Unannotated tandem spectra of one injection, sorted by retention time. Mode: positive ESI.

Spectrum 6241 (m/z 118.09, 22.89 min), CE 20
118.09;9999

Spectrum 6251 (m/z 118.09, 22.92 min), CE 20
118.09;9999

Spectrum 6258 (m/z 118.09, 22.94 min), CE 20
118.09;9999

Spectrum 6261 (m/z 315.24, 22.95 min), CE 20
315.24;9999

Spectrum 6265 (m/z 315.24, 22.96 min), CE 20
193.13;6083 | 315.24;9999

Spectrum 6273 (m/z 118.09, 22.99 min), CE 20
118.09;9999

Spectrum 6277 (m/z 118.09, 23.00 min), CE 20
118.09;9999

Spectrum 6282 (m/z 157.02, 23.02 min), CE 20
98.98;9999

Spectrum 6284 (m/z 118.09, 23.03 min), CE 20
118.09;9999

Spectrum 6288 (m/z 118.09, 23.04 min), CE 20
118.09;9999

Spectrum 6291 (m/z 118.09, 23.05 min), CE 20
118.09;9999

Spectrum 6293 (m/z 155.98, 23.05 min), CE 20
98.98;9999

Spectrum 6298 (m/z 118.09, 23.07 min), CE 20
118.09;9999

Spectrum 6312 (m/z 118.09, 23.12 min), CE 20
118.09;9999

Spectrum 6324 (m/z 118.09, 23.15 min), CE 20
118.09;9999

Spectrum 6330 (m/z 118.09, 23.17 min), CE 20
118.09;9999

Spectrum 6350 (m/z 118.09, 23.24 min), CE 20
118.09;9999

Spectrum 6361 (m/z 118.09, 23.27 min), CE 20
118.09;9999

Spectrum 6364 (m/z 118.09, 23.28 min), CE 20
118.09;9999

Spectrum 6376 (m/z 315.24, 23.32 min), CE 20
315.24;9999

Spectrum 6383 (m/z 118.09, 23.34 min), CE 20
118.09;9999

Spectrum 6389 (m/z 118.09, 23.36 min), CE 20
118.09;9999

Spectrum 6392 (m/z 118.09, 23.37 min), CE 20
118.09;9999

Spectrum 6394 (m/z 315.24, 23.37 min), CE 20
315.24;9999

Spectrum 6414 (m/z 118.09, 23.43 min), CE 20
118.09;9999

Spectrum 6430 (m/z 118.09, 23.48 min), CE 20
118.09;9999

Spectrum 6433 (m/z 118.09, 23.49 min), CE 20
118.09;9999

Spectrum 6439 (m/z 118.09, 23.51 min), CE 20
118.09;9999

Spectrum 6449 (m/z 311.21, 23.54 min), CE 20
311.21;9999

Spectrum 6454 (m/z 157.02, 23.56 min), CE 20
98.98;9999

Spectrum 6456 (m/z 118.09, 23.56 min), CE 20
118.09;9999

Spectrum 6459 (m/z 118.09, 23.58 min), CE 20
118.09;9999

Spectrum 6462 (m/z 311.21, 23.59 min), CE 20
311.21;9999

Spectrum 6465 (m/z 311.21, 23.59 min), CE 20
311.21;9999

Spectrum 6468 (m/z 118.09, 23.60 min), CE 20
118.09;9999

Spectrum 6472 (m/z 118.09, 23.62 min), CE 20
118.09;9999

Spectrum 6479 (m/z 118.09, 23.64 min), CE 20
118.09;9999

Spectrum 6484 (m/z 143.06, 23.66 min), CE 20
83.03;9999

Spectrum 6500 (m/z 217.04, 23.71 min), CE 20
98.98;9999

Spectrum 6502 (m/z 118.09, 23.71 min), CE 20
118.09;9999

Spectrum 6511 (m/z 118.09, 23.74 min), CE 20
72.09;4213 | 118.09;9999

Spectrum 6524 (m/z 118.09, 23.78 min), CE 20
118.09;9999

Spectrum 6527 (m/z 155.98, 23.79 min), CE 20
98.98;9999

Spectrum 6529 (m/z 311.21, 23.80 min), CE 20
311.21;9999

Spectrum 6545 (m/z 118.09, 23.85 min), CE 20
118.09;9999

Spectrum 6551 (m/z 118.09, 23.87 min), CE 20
118.09;9999

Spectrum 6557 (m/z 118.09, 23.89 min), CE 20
118.09;9999

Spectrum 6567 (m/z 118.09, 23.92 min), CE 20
118.09;9999

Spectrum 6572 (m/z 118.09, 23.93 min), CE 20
118.09;9999

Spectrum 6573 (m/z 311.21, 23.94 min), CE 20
311.21;9999

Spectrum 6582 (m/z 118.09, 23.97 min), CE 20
118.09;9999

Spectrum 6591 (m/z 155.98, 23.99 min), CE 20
98.98;9999

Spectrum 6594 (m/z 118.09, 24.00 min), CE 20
118.09;9999

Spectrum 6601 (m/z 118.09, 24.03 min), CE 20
118.09;9999

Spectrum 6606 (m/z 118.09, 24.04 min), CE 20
118.09;9999

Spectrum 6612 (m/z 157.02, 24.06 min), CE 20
98.98;9999

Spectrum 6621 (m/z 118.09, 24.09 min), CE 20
118.09;9999

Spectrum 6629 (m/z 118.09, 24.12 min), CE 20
118.09;9999

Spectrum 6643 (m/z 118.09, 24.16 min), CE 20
118.09;9999

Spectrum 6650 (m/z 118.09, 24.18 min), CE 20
118.09;9999

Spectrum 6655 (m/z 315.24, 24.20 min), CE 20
315.24;9999

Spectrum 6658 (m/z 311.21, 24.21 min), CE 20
311.21;9999

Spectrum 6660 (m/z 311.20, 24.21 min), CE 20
311.21;9999

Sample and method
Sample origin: Homo sapiens
MS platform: Bruker Impact II QqTOF
Clinical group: compensated NAFLD-related cirrhosis
Material: serum
Method: HILIC; SeQuant ZIC-pHILIC Column; Bruker Impact II QqTOF
This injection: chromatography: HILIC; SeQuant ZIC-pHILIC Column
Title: Cirrhosis-related metabolomics study
